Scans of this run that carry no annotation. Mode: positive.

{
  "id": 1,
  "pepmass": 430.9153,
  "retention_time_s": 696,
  "mz_array": [135.084,135.114,153.055,158.962,163.112,165.090,165.175,175.110,177.082,186.104,192.109,194.112,201.166,205.120,216.148,226.950,227.953,228.957,233.153,275.198,311.292,331.264,334.168,362.925,373.305,428.301,429.321,429.370],
  "intensity_array": [0.044,0.041,0.040,0.190,0.038,0.271,0.049,0.060,0.063,0.052,0.038,0.041,0.041,0.041,0.043,1.000,0.052,0.054,0.066,0.053,0.049,0.044,0.040,0.039,0.071,0.054,0.060,0.562]
}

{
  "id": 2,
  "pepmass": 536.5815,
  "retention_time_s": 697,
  "mz_array": [142.937,149.131,184.890,190.873,226.949,238.173,252.870,284.290,285.302,324.331,336.925,341.360,438.700,441.288,466.414,469.362,470.364,471.876,490.435,494.357,500.229,520.584,533.825,534.155,534.412,534.453,534.553,536.575],
  "intensity_array": [0.481,0.087,0.096,0.105,0.148,0.096,0.098,0.205,0.085,0.102,0.089,0.115,0.129,0.196,0.105,0.277,0.122,0.096,0.087,0.085,0.124,0.094,0.107,0.109,0.139,0.105,0.102,1.000]
}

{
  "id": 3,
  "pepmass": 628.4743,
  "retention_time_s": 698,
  "mz_array": [91.058,118.071,138.055,146.100,147.027,158.095,184.165,200.951,201.118,206.165,230.190,254.142,258.148,294.182,312.297,337.272,340.261,354.910,355.905,610.454,625.456,625.537,625.637,626.397,626.440,626.539,626.681,628.466],
  "intensity_array": [0.088,0.100,0.094,0.098,0.088,0.090,0.092,0.096,0.094,0.114,0.108,0.088,0.104,0.094,0.088,0.125,0.153,0.104,0.102,0.163,0.114,1.000,0.100,0.102,0.124,0.751,0.110,0.707]
}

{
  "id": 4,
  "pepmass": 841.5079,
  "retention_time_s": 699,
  "mz_array": [226.951,259.083,362.930,430.913,497.304,498.318,500.307,517.277,557.282,566.888,634.870,635.444,675.283,702.869,703.870,704.863,743.511,770.847,773.516,774.517,775.524,776.523,796.514,837.601,839.473,839.597,839.656,841.506],
  "intensity_array": [0.226,0.046,0.043,0.056,0.115,0.037,0.030,0.043,0.030,0.083,0.063,0.029,0.028,0.092,0.030,0.040,0.030,0.047,1.000,0.383,0.149,0.066,0.032,0.037,0.030,0.057,0.050,0.063]
}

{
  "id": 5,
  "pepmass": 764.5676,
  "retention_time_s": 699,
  "mz_array": [173.124,176.987,226.152,251.164,256.160,267.128,275.167,285.245,313.275,333.285,348.283,353.237,367.202,379.256,379.322,387.154,403.217,430.915,470.382,522.590,550.377,573.457,589.480,749.357,761.453,761.556,763.025,764.568],
  "intensity_array": [0.066,0.076,0.061,0.072,0.066,0.072,0.081,0.069,0.100,0.088,0.063,0.066,0.063,0.061,0.067,0.061,0.069,0.109,0.060,0.102,0.061,0.064,0.069,0.061,0.099,0.132,0.076,1.000]
}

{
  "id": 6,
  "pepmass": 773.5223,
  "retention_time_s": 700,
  "mz_array": [158.963,161.133,185.044,226.952,239.235,243.082,313.273,362.930,424.210,430.914,469.276,475.322,497.306,498.309,498.898,499.313,517.274,518.281,566.891,634.877,770.599,771.568,771.585,771.627,773.517],
  "intensity_array": [0.011,0.006,0.007,0.024,0.008,0.005,0.022,0.007,0.008,0.018,0.010,0.010,0.075,0.017,0.014,0.008,0.043,0.008,0.012,0.005,0.006,0.010,0.007,0.018,1.000]
}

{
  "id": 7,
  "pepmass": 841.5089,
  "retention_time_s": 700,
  "mz_array": [135.131,158.963,226.949,301.203,430.915,475.321,497.306,498.309,517.277,518.271,566.883,594.460,634.881,702.857,741.529,772.501,773.516,774.519,775.527,776.522,777.501,795.489,806.572,825.622,838.467,838.613,839.703,841.511],
  "intensity_array": [0.037,0.036,0.167,0.046,0.062,0.042,0.154,0.092,0.099,0.090,0.049,0.036,0.062,0.079,0.081,0.042,1.000,0.451,0.139,0.077,0.042,0.053,0.041,0.039,0.037,0.044,0.038,0.049]
}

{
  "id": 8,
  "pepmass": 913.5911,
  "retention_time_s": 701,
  "mz_array": [197.037,211.205,226.948,249.099,285.134,299.146,315.279,333.245,407.208,408.218,494.557,495.562,513.376,601.435,631.363,654.451,657.343,659.360,773.519,774.516,774.589,775.521,775.589,781.614,910.627,910.648,911.606,913.582],
  "intensity_array": [0.076,0.091,0.128,0.069,0.078,0.066,0.072,0.079,0.095,0.143,0.128,0.073,0.069,0.070,0.079,0.066,0.097,0.176,0.467,0.405,0.081,0.358,0.079,0.069,0.089,0.073,0.101,1.000]
}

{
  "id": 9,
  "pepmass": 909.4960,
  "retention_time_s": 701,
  "mz_array": [129.051,170.118,175.189,226.950,239.240,294.935,295.936,305.149,362.924,367.202,449.294,497.315,498.312,517.268,634.873,657.347,659.372,702.855,741.542,770.835,773.515,774.515,775.519,781.508,826.609,905.668,906.615,907.648],
  "intensity_array": [0.065,0.071,0.081,0.538,0.088,0.071,0.064,0.068,0.100,0.065,0.077,0.137,0.067,0.144,0.108,0.090,0.104,0.077,0.068,0.077,1.000,0.660,0.334,0.065,0.068,0.087,0.078,0.077]
}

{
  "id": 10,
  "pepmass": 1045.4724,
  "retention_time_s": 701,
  "mz_array": [223.121,226.951,227.274,256.016,272.049,361.280,426.226,450.240,459.387,482.306,497.303,506.338,566.891,605.307,767.257,773.515,774.517,775.531,795.491,795.531,838.849,844.670,909.505,913.582,914.588,999.471,1000.468,1043.745],
  "intensity_array": [0.096,0.305,0.104,0.098,0.115,0.119,0.113,0.096,0.106,0.106,0.192,0.119,0.111,0.094,0.094,1.000,0.478,0.138,0.148,0.104,0.104,0.094,0.104,0.148,0.094,0.228,0.102,0.163]
}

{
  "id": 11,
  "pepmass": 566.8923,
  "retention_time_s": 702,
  "mz_array": [147.097,158.964,198.187,226.950,227.950,282.316,287.147,291.195,294.935,318.240,337.220,342.312,362.923,363.943,430.912,431.911,495.348,497.278,498.289,498.898,523.298,539.302,563.432,563.486,563.854,564.451,564.506,565.346],
  "intensity_array": [0.098,0.297,0.109,0.987,0.140,0.103,0.103,0.096,0.280,0.096,0.096,0.146,0.939,0.161,1.000,0.224,0.098,0.155,0.136,0.149,0.100,0.163,0.100,0.103,0.103,0.136,0.113,0.146]
}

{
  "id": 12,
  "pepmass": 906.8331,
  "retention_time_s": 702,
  "mz_array": [158.964,226.949,266.168,291.171,294.940,326.139,352.227,362.921,363.279,430.911,452.514,518.302,550.511,551.408,566.878,577.399,634.879,654.206,702.860,732.958,767.667,771.390,773.511,774.518,774.619,775.525,838.473,905.109],
  "intensity_array": [0.083,0.520,0.066,0.083,0.074,0.083,0.071,0.172,0.079,0.091,0.065,0.066,0.093,0.088,0.091,0.085,0.255,0.071,0.129,0.076,0.068,0.082,1.000,0.380,0.087,0.069,0.096,0.071]
}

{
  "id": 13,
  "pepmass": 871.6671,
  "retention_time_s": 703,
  "mz_array": [124.094,131.087,145.102,223.211,226.951,227.961,291.189,294.937,362.926,396.198,430.900,453.282,490.877,498.918,501.347,516.375,563.459,585.446,656.363,657.485,658.443,769.558,770.559,868.543,869.507,869.571,869.628,871.662],
  "intensity_array": [0.109,0.087,0.094,0.085,0.300,0.085,0.326,0.096,0.124,0.100,0.091,0.111,0.096,0.085,0.120,0.091,0.198,0.259,0.093,0.115,0.085,0.670,0.372,0.104,0.126,0.133,0.156,1.000]
}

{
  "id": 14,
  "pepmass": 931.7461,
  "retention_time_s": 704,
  "mz_array": [158.970,164.044,185.885,226.957,229.117,261.070,268.963,325.038,352.231,362.927,407.301,430.913,432.727,458.343,645.415,702.868,726.439,796.776,823.072,859.470,861.457,927.446,928.101,928.701,929.601,929.643,929.669,931.742],
  "intensity_array": [0.111,0.109,0.109,0.173,0.102,0.105,0.120,0.114,0.111,0.102,0.105,0.116,0.123,0.100,0.102,0.125,0.114,0.166,0.141,0.109,0.111,0.136,0.111,0.152,0.130,0.245,0.118,1.000]
}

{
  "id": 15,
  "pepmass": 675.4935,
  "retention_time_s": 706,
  "mz_array": [119.124,142.934,177.173,197.172,205.086,226.954,232.907,235.125,236.135,254.109,263.125,265.157,352.926,423.321,472.867,551.405,588.455,589.472,606.486,613.966,628.468,636.440,672.318,672.491,673.502,673.537,673.938,675.489],
  "intensity_array": [0.054,0.084,0.052,0.055,0.054,0.135,0.144,0.118,0.073,0.052,0.052,0.061,0.052,0.055,0.055,0.054,0.071,0.070,0.069,0.055,0.064,0.056,0.054,0.091,0.219,0.180,0.075,1.000]
}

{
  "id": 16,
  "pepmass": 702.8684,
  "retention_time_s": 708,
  "mz_array": [158.964,173.077,226.952,235.131,263.128,298.036,311.173,362.926,379.195,430.913,431.918,498.899,563.466,564.467,565.862,566.886,631.475,634.874,636.439,660.511,699.485,699.518,700.381,700.509,700.569,700.620,700.739,701.215],
  "intensity_array": [0.215,0.089,0.340,0.084,0.086,0.065,0.064,0.259,0.119,1.000,0.110,0.355,0.194,0.111,0.066,0.269,0.070,0.101,0.073,0.078,0.088,0.196,0.105,0.143,0.097,0.088,0.065,0.102]
}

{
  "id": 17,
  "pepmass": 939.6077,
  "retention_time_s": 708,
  "mz_array": [137.133,161.136,226.950,292.952,362.923,391.281,405.199,406.249,408.214,430.917,464.899,468.378,475.204,496.583,498.910,539.441,548.489,559.573,660.061,660.369,682.409,683.365,702.861,723.423,769.400,936.693,936.939,939.602],
  "intensity_array": [0.075,0.079,0.330,0.082,0.140,0.079,0.085,0.077,0.080,0.126,0.077,0.096,0.077,0.094,0.113,0.099,0.089,0.077,0.101,0.113,0.085,0.166,0.079,0.082,0.096,0.118,0.084,1.000]
}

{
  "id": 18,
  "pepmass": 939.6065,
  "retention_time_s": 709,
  "mz_array": [158.964,199.094,209.976,226.950,232.911,277.186,294.948,295.947,358.229,362.925,404.659,430.911,435.918,520.305,566.893,570.878,588.460,634.882,659.368,660.371,770.862,806.488,819.868,866.393,935.722,937.565,937.687,939.602],
  "intensity_array": [0.043,0.030,0.029,0.053,0.031,0.056,0.030,0.029,0.039,0.077,0.032,0.058,0.031,0.027,0.047,0.034,0.028,0.060,0.139,0.038,0.054,0.036,0.027,0.027,0.047,0.031,0.083,1.000]
}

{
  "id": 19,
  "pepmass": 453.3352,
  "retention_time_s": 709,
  "mz_array": [87.883,187.037,191.986,216.923,226.956,242.283,252.877,297.123,385.291,413.026,413.274,450.884,451.243,453.334],
  "intensity_array": [0.086,0.341,0.067,0.086,0.087,0.091,0.067,0.062,0.122,0.072,0.087,0.062,0.076,1.000]
}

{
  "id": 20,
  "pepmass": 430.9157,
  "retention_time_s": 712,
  "mz_array": [158.962,159.964,177.130,186.128,190.139,201.162,217.115,226.948,227.953,228.947,294.950,311.997,320.867,331.187,353.265,362.921,397.334,425.480,428.232,429.366],
  "intensity_array": [0.119,0.059,0.063,0.056,0.065,0.056,0.053,1.000,0.057,0.059,0.040,0.056,0.081,0.062,0.057,0.052,0.072,0.056,0.052,0.071]
}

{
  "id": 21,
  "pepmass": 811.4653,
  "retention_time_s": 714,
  "mz_array": [128.955,158.964,213.170,226.949,264.981,270.979,271.005,393.278,402.225,555.218,583.252,585.384,603.410,629.392,640.405,680.446,696.473,743.580,772.417,773.529,808.401,808.557,808.574,809.399,809.489,809.561,809.632,811.455],
  "intensity_array": [0.104,0.099,0.080,0.196,0.080,0.088,0.080,0.080,0.086,0.155,0.294,0.091,0.080,0.080,0.086,0.080,0.086,0.089,0.117,0.099,0.264,0.082,0.130,0.250,0.117,0.141,0.117,1.000]
}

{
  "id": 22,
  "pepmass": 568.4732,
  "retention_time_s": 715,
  "mz_array": [158.963,194.114,195.117,226.952,258.250,263.251,282.317,294.937,311.268,362.926,383.988,430.912,432.908,554.020,565.485,566.472,566.620,568.470],
  "intensity_array": [0.006,0.105,0.010,0.052,0.005,0.006,0.005,0.020,0.006,0.060,0.006,0.044,0.005,0.005,0.008,0.006,0.007,1.000]
}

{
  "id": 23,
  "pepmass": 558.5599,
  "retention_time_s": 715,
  "mz_array": [109.106,144.985,146.108,226.951,233.220,256.194,283.165,305.167,356.908,358.323,389.189,420.888,485.392,511.384,517.510,520.485,521.380,525.327,548.678,552.442,555.339,555.434,555.552,555.844,556.446,556.483,556.595,558.558],
  "intensity_array": [0.074,0.062,0.067,0.124,0.066,0.061,0.086,0.061,0.062,0.071,0.059,0.061,0.061,0.067,0.059,0.059,0.066,0.059,0.064,0.062,0.170,0.091,0.061,0.069,0.061,0.155,0.077,1.000]
}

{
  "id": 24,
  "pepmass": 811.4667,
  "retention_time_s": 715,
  "mz_array": [107.080,107.962,129.054,146.117,158.975,159.965,161.130,226.950,335.224,348.342,427.262,430.913,458.189,555.224,556.219,557.215,568.468,577.281,583.254,584.259,656.285,729.467,761.786,808.414,809.424,809.527,809.587,811.459],
  "intensity_array": [0.070,0.068,0.062,0.136,0.061,0.061,0.064,0.177,0.074,0.075,0.089,0.061,0.067,0.133,0.065,0.088,0.101,0.065,0.214,0.157,0.065,0.082,0.067,0.099,0.174,0.091,0.115,1.000]
}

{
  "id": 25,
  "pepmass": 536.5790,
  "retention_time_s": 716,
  "mz_array": [145.114,158.967,198.218,224.139,230.927,235.038,240.269,260.241,263.164,277.138,285.299,287.060,307.800,333.957,352.814,368.400,404.917,447.212,466.345,470.330,497.437,506.328,533.367,533.847,534.427,534.486,534.558,536.575],
  "intensity_array": [0.059,0.068,0.062,0.057,0.090,0.057,0.068,0.060,0.077,0.077,0.082,0.060,0.070,0.063,0.074,0.063,0.062,0.062,0.076,0.060,0.059,0.070,0.132,0.059,0.111,0.110,0.101,1.000]
}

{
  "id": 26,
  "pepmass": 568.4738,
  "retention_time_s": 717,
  "mz_array": [158.966,194.114,195.117,226.950,294.939,362.926,430.913,565.483,566.622,568.472],
  "intensity_array": [0.006,0.120,0.011,0.025,0.006,0.033,0.013,0.007,0.007,1.000]
}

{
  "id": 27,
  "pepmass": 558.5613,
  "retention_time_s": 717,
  "mz_array": [194.998,226.950,235.172,273.144,277.185,336.268,352.900,353.918,360.296,362.287,362.920,368.328,420.884,423.033,457.366,474.431,481.402,491.335,515.836,555.336,555.439,555.884,556.333,556.472,556.533,558.557],
  "intensity_array": [0.069,0.103,0.059,0.083,0.076,0.064,0.071,0.078,0.057,0.067,0.052,0.067,0.197,0.049,0.049,0.059,0.074,0.073,0.059,0.084,0.110,0.064,0.067,0.470,0.132,1.000]
}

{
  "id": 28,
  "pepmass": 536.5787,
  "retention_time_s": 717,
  "mz_array": [96.083,161.138,173.135,189.094,226.946,230.927,262.258,280.262,284.292,285.259,327.356,330.839,355.383,366.900,413.283,453.791,466.522,488.815,492.478,495.526,517.501,522.403,522.491,533.332,534.343,534.480,534.548,536.577],
  "intensity_array": [0.056,0.090,0.062,0.104,0.061,0.062,0.075,0.086,0.221,0.064,0.075,0.054,0.056,0.067,0.062,0.064,0.056,0.070,0.062,0.074,0.056,0.058,0.051,0.074,0.106,0.074,0.048,1.000]
}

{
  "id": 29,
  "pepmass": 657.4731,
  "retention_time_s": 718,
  "mz_array": [135.054,158.974,226.946,245.044,251.112,252.882,335.243,352.896,361.196,362.911,376.184,388.851,402.280,415.255,495.592,530.389,558.555,589.371,589.481,590.153,590.384,590.484,591.488,641.480,654.463,654.558,655.493,657.473],
  "intensity_array": [0.063,0.056,0.082,0.059,0.072,0.064,0.059,0.061,0.061,0.057,0.072,0.089,0.069,0.054,0.073,0.061,0.109,0.082,1.000,0.065,0.056,0.724,0.117,0.083,0.060,0.109,0.196,0.194]
}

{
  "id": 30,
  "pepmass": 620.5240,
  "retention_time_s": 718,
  "mz_array": [144.080,164.913,180.072,181.099,200.948,204.141,214.997,226.952,239.141,292.205,297.331,303.184,354.127,363.291,381.189,430.914,449.286,453.519,468.368,470.951,473.928,522.557,577.405,617.474,618.419,618.486,618.558,620.524],
  "intensity_array": [0.089,0.085,0.080,0.091,0.093,0.112,0.081,0.081,0.080,0.102,0.085,0.083,0.081,0.099,0.080,0.080,0.087,0.085,0.091,0.091,0.083,0.091,0.102,0.233,0.224,0.165,0.125,1.000]
}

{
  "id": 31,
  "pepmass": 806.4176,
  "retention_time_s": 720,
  "mz_array": [157.083,158.964,226.949,227.143,270.982,329.178,334.215,335.261,353.233,421.209,422.221,426.261,430.927,456.198,481.275,486.428,498.894,516.343,555.231,583.262,607.399,652.238,733.569,802.604,803.543,803.565,804.542,806.409],
  "intensity_array": [0.324,0.731,0.800,0.400,0.352,0.352,0.331,0.359,0.538,0.310,0.310,0.476,0.634,0.510,0.324,0.345,0.552,0.324,0.379,0.517,0.317,0.331,0.317,0.352,0.317,0.379,0.427,1.000]
}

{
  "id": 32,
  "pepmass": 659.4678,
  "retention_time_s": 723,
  "mz_array": [117.075,166.070,201.166,202.171,216.926,249.148,250.148,261.110,337.253,341.256,352.232,367.223,421.075,428.133,430.928,433.308,434.310,456.958,559.553,589.483,590.482,591.492,618.467,655.475,655.974,656.520,657.533,659.470],
  "intensity_array": [0.028,0.029,0.062,0.031,0.027,0.165,0.028,0.029,0.027,0.026,0.073,0.025,0.027,0.028,0.027,0.070,0.051,0.030,0.033,0.221,0.075,0.035,0.035,0.031,0.027,0.063,0.116,1.000]
}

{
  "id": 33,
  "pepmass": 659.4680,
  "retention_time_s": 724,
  "mz_array": [122.093,201.161,226.950,249.146,251.161,315.174,349.194,400.321,433.307,449.314,456.830,510.575,524.807,554.377,558.568,570.411,589.479,590.486,591.488,597.440,656.463,656.510,656.844,657.356,657.411,657.485,657.516,659.467],
  "intensity_array": [0.043,0.067,0.053,0.305,0.043,0.039,0.069,0.039,0.052,0.050,0.056,0.046,0.055,0.048,0.098,0.042,0.288,0.108,0.057,0.051,0.061,0.045,0.039,0.049,0.043,0.081,0.074,1.000]
}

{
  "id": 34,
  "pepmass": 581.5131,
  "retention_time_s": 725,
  "mz_array": [210.223,219.212,229.114,242.912,254.281,269.191,282.313,289.162,291.183,313.269,327.155,327.306,379.931,405.331,440.262,446.902,498.771,521.585,541.403,547.654,578.385,578.438,578.643,578.684,579.196,579.437,579.488,581.512],
  "intensity_array": [0.093,0.081,0.074,0.078,0.083,0.078,0.119,0.097,0.080,0.080,0.080,0.111,0.081,0.091,0.078,0.081,0.095,0.081,0.076,0.117,0.147,0.081,0.081,0.080,0.078,0.201,0.177,1.000]
}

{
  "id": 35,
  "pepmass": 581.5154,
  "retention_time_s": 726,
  "mz_array": [95.100,107.982,133.126,175.985,181.113,203.147,226.992,235.267,243.991,246.162,293.256,311.980,343.282,352.295,378.960,448.958,483.456,524.912,537.491,562.710,566.522,567.001,578.631,578.718,578.850,579.591,579.634,579.743],
  "intensity_array": [0.372,0.490,0.392,0.382,0.421,0.510,0.372,0.392,0.372,0.382,0.529,0.402,0.412,0.421,0.372,0.372,0.382,0.421,0.372,0.431,0.451,0.549,0.392,0.382,0.510,0.461,1.000,0.441]
}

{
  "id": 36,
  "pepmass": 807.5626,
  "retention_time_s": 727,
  "mz_array": [146.140,158.985,164.952,222.196,226.988,231.136,239.179,273.228,294.995,334.276,335.311,364.382,426.340,430.993,472.914,475.461,481.812,497.391,499.016,527.354,555.324,556.315,583.355,610.919,674.613,743.623,773.565,805.636],
  "intensity_array": [0.199,0.174,0.174,0.178,0.848,0.203,0.186,0.220,0.208,0.254,0.186,0.229,0.199,0.297,0.229,0.178,0.432,0.284,0.178,0.242,1.000,0.259,0.822,0.178,0.195,0.182,0.220,0.208]
}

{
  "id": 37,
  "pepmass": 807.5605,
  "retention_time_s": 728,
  "mz_array": [127.137,155.095,158.990,199.015,209.149,226.995,264.175,272.043,318.935,329.089,346.302,347.236,350.340,379.271,430.978,431.014,497.398,537.584,540.649,555.327,556.330,583.363,584.362,620.667,655.085,726.866,737.779,807.560],
  "intensity_array": [0.236,0.251,0.256,0.281,0.246,0.372,0.231,0.362,0.266,0.292,0.231,0.231,0.241,0.236,0.352,0.397,0.286,0.266,0.231,0.583,0.347,1.000,0.322,0.352,0.261,0.251,0.352,0.553]
}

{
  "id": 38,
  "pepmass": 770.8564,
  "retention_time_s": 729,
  "mz_array": [134.064,135.082,158.962,185.134,226.951,263.122,285.249,294.934,352.224,362.924,370.244,379.935,430.914,431.927,451.318,482.319,498.899,566.884,567.882,634.881,635.880,692.536,702.863,767.539,767.577,768.557,768.611,768.622],
  "intensity_array": [0.120,0.118,0.097,0.101,0.706,0.132,0.103,0.092,0.156,0.300,0.110,0.097,1.000,0.099,0.103,0.096,0.906,0.559,0.160,0.180,0.121,0.116,0.248,0.130,0.289,0.154,0.162,0.204]
}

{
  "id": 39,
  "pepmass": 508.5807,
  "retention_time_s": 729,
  "mz_array": [107.047,236.240,238.250,242.285,256.263,257.260,264.266,265.209,270.309,281.069,284.290,313.783,336.965,356.296,440.153,441.365,447.895,454.817,462.366,462.451,464.071,469.817,471.127,489.361,492.495,493.491,505.273,508.575],
  "intensity_array": [0.061,0.063,0.088,0.068,0.154,0.205,0.070,0.058,0.068,0.079,0.073,0.065,0.075,0.061,0.061,0.066,0.071,0.068,0.073,0.058,0.079,0.061,0.091,0.084,0.114,0.058,0.063,1.000]
}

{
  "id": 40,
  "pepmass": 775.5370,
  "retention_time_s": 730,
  "mz_array": [106.950,158.969,195.006,207.149,226.950,228.954,313.284,353.169,354.300,453.309,465.237,493.279,497.303,498.308,504.369,567.888,634.884,636.425,637.408,703.454,760.603,771.609,771.705,772.572,773.416,773.520,773.593,775.532],
  "intensity_array": [0.035,0.032,0.034,0.037,0.097,0.038,0.037,0.036,0.032,0.057,0.033,0.040,0.059,0.037,0.035,0.041,0.043,0.041,0.037,0.039,0.043,0.064,0.035,0.071,0.049,0.076,0.051,1.000]
}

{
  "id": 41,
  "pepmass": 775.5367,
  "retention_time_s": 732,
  "mz_array": [151.112,226.995,253.167,261.272,313.333,352.297,353.296,362.994,363.271,430.991,431.990,467.464,472.993,474.345,496.686,497.395,519.387,522.417,635.979,637.528,638.537,686.178,693.780,761.487,772.600,772.682,773.660,773.774],
  "intensity_array": [0.289,0.810,0.347,0.268,0.405,0.389,0.389,0.463,0.374,0.416,0.389,0.268,0.268,0.289,0.268,0.553,0.321,0.268,0.416,0.437,0.305,0.268,0.279,0.289,0.463,0.379,1.000,0.400]
}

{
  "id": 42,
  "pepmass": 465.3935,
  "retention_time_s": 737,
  "mz_array": [132.064,158.997,171.135,201.122,226.996,299.225,352.882,363.992,373.075,462.452,462.491,463.467,463.501],
  "intensity_array": [0.480,0.747,0.467,0.560,1.000,0.640,0.533,0.493,0.360,0.507,0.413,0.520,0.507]
}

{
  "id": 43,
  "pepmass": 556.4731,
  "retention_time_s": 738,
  "mz_array": [151.104,158.998,161.101,227.008,235.195,243.171,249.136,265.308,284.988,298.346,339.411,352.914,352.978,353.894,363.016,416.387,468.554,472.357,485.505,516.241,528.353,546.467,552.739,553.743,553.928,554.515,554.578,554.685],
  "intensity_array": [0.422,0.367,0.404,0.459,0.367,0.395,0.404,0.385,0.642,0.376,0.385,0.376,0.578,0.395,0.376,0.367,0.422,0.413,0.449,0.376,0.404,0.367,0.496,0.395,0.385,0.422,1.000,0.385]
}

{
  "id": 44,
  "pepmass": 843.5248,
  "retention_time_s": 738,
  "mz_array": [135.159,146.151,171.157,229.009,263.189,288.233,301.287,313.345,363.015,413.730,431.013,452.361,475.441,497.421,498.432,519.416,567.022,585.676,642.553,775.718,776.724,777.735,779.727,797.705,840.793,841.724,841.839,841.892],
  "intensity_array": [0.071,0.100,0.075,0.071,0.076,0.067,0.096,0.096,0.102,0.067,0.087,0.066,0.071,0.142,0.076,0.190,0.082,0.065,0.079,1.000,0.510,0.140,0.087,0.070,0.079,0.065,0.082,0.076]
}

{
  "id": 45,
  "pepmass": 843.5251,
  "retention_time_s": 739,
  "mz_array": [163.154,227.056,228.067,259.199,273.317,323.349,359.378,375.415,426.454,431.109,455.383,497.546,499.143,520.543,537.541,587.832,680.738,704.209,775.903,776.905,777.910,778.933,797.895,798.903,840.909,841.043,841.928,842.013],
  "intensity_array": [0.036,0.069,0.031,0.038,0.032,0.031,0.030,0.031,0.031,0.057,0.030,0.041,0.031,0.044,0.036,0.038,0.032,0.042,1.000,0.515,0.270,0.087,0.118,0.040,0.032,0.040,0.044,0.087]
}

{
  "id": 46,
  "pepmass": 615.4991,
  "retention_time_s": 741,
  "mz_array": [137.114,219.207,227.057,236.263,244.056,248.298,249.269,263.280,273.281,295.065,297.319,302.304,303.371,309.105,404.399,431.506,546.221,550.692,567.146,574.748,585.137,612.229,612.778,612.834,613.229,613.552,613.786,613.876],
  "intensity_array": [0.158,0.205,0.251,0.181,0.170,0.181,0.174,0.208,0.158,0.181,0.170,0.178,0.166,0.154,0.185,0.174,0.189,0.162,0.158,0.189,0.162,0.193,0.278,0.278,0.201,0.205,1.000,0.224]
}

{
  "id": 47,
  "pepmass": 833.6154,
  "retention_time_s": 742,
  "mz_array": [159.040,227.060,250.266,277.285,357.411,363.102,425.408,431.117,441.493,499.145,567.164,577.655,584.536,608.870,635.182,643.801,661.836,703.198,764.891,768.963,771.975,773.021,829.995,830.046,831.036,831.816,831.966,832.005],
  "intensity_array": [0.285,1.000,0.138,0.133,0.156,0.418,0.138,0.355,0.303,0.222,0.415,0.156,0.179,0.135,0.490,0.156,0.156,0.625,0.138,0.156,0.236,0.135,0.144,0.182,0.176,0.144,0.176,0.245]
}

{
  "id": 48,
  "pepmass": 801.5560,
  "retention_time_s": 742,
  "mz_array": [132.163,159.041,161.210,207.189,227.058,227.085,228.065,289.329,309.050,363.091,364.123,431.120,443.432,489.120,497.554,545.574,551.820,609.539,635.181,664.770,689.829,749.837,784.982,797.834,797.953,798.971,799.872,799.979],
  "intensity_array": [0.392,0.348,0.266,0.217,1.000,0.338,0.246,0.232,0.242,0.232,0.217,0.473,0.217,0.256,0.411,0.420,0.237,0.227,0.290,0.628,0.232,0.242,0.324,0.237,0.319,0.256,0.295,0.232]
}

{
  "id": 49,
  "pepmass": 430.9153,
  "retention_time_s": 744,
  "mz_array": [91.019,159.040,227.060,228.065,229.068,295.080,363.107,428.508,429.389],
  "intensity_array": [0.060,0.186,1.000,0.136,0.056,0.062,0.090,0.054,0.043]
}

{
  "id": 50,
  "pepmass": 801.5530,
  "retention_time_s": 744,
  "mz_array": [127.106,179.154,185.134,189.149,223.197,227.060,245.045,345.381,357.383,431.120,472.577,497.544,498.554,499.145,528.508,545.565,567.170,635.037,647.844,655.804,664.777,677.656,732.776,739.816,798.985,799.863,799.966,800.050],
  "intensity_array": [0.193,0.155,0.155,0.231,0.159,1.000,0.167,0.178,0.159,0.280,0.182,0.602,0.155,0.318,0.167,0.288,0.174,0.167,0.167,0.193,0.348,0.182,0.170,0.197,0.261,0.189,0.197,0.432]
}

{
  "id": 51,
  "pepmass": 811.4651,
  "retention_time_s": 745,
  "mz_array": [146.187,147.195,150.195,159.061,193.172,213.256,227.057,244.051,268.299,271.113,274.321,275.303,329.183,363.097,431.121,453.513,555.485,556.488,557.483,557.691,583.530,584.539,615.705,765.798,808.934,809.122,809.823,809.918],
  "intensity_array": [0.564,0.151,0.166,0.154,0.139,0.134,0.327,0.154,0.154,0.288,0.134,0.137,0.163,0.196,0.332,0.137,0.641,0.475,0.223,0.134,1.000,0.514,0.166,0.196,0.151,0.160,0.211,0.356]
}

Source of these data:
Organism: Cyanobacteria
Acquired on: maXis
Preparation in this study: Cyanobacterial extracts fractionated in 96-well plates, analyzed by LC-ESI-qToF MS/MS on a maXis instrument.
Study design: A library of chromatographic fractions from cyanobacteria collections was profiled by LC-MS/MS for molecular networking and natural product discovery. Runs are plate-well fractions plus DMSO and solvent blanks; no treatment comparison is designed.
Run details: method: LC-ESI-qToF MS/MS, maXis
Dataset: Cyanobacteria
MassIVE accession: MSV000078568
